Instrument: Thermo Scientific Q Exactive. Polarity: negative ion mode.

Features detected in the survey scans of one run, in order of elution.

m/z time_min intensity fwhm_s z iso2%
195.890 7.15 4.3e4 21 - -
514.284 7.18 4.1e5 7 1 -
252.055 7.18 3.1e5 7 - -
172.088 7.18 1.4e5 6 - -
216.078 7.18 1.1e5 9 - -
171.103 7.18 8.7e4 9 - -
243.046 7.18 8.3e4 9 - -
311.104 7.18 7.4e4 7 - -
243.027 7.18 4.5e4 10 - -
166.014 7.18 4.2e4 24 - -
206.082 7.20 4.6e5 6 - -
165.078 7.20 3.1e5 14 - -
137.083 7.20 1.1e5 13 - -
254.052 7.20 9.5e4 9 - -
578.302 7.20 9.1e4 6 - -
141.030 7.20 9.1e4 13 - -
160.052 7.20 5.8e4 7 - -
676.001 7.20 4.2e4 11 - -
134.865 7.23 4.2e5 14 - -
134.866 7.23 2.7e5 17 - -
136.863 7.23 1.7e5 17 - -
188.035 7.23 1.6e5 7 - -
224.166 7.23 1.5e5 11 - -
875.338 7.23 7.6e4 34 - -
621.001 7.23 7.2e4 30 - -
251.115 7.23 5.1e4 11 - -
178.051 7.25 2.9e5 9 - -
840.003 7.25 2.2e5 33 - -
147.066 7.25 1.2e5 16 - -
624.995 7.25 1.2e5 37 - -
873.341 7.25 1.1e5 27 - -
625.993 7.25 1.1e5 37 - -
360.977 7.25 1.0e5 31 - -
196.973 7.25 1.0e5 34 - -
541.495 7.25 9.5e4 30 - -
926.343 7.25 9.5e4 11 - -
571.991 7.25 8.5e4 30 - -
728.670 7.25 6.8e4 24 - -
928.340 7.25 6.5e4 40 - -
876.003 7.25 5.6e4 30 - -
758.502 7.25 4.2e4 11 - -
492.486 7.27 2.0e5 33 - -
595.498 7.27 1.6e5 31 - -
621.999 7.27 1.6e5 46 - -
493.485 7.27 1.3e5 33 - -
944.011 7.27 1.3e5 34 - -
835.010 7.27 1.1e5 36 3 -
872.675 7.27 1.0e5 30 - -
677.665 7.27 1.0e5 27 - -
834.012 7.27 9.0e4 36 - -
328.983 7.27 8.5e4 33 - -
925.012 7.27 6.4e4 27 - -
600.490 7.27 6.2e4 39 - -
733.332 7.27 4.3e4 14 - -
386.480 7.30 1.1e5 31 - -
464.320 7.30 9.3e4 30 - -
194.976 7.30 7.6e4 40 - -
925.679 7.30 6.8e4 33 - -
112.914 7.30 4.8e4 34 - -
332.479 7.32 4.0e5 33 - -
466.983 7.32 2.7e5 31 - -
836.675 7.32 2.1e5 14 - -
623.996 7.32 2.0e5 34 - -
839.337 7.32 1.7e5 31 - -
359.979 7.32 1.6e5 31 - -
598.493 7.32 1.5e5 34 - -
458.995 7.32 1.4e5 33 - -
570.993 7.32 1.3e5 31 - -
768.665 7.32 1.1e5 27 - -
802.670 7.32 1.0e5 37 - -
640.332 7.32 9.9e4 27 - -
781.674 7.32 8.5e4 21 - -
942.015 7.32 6.9e4 34 1 -
424.991 7.32 6.9e4 27 - -
656.668 7.32 6.9e4 23 - -
980.676 7.32 6.5e4 27 - -
409.092 7.32 5.9e4 7 - -
943.512 7.32 5.9e4 26 1 -
229.956 7.32 5.9e4 30 - -
235.049 7.32 5.9e4 9 - -
639.001 7.32 5.7e4 21 - -
661.995 7.32 5.7e4 16 - -
870.012 7.32 5.5e4 11 - -
918.508 7.32 5.3e4 27 - -
540.497 7.32 4.5e4 28 - -
489.491 7.34 4.6e5 31 - -
695.333 7.34 4.4e5 31 - -
381.488 7.34 4.2e5 31 - -
838.006 7.34 4.2e5 30 1 -
695.999 7.34 4.0e5 31 - -
435.489 7.34 3.9e5 31 - -
437.486 7.34 3.8e5 31 - -
836.009 7.34 3.5e5 31 - -
275.481 7.34 2.7e5 31 - -
838.671 7.34 2.6e5 30 - -
385.482 7.34 2.3e5 31 - -
326.487 7.34 2.0e5 33 - -
513.995 7.34 2.0e5 33 - -
553.325 7.34 2.0e5 30 - -
487.494 7.34 1.9e5 31 - -
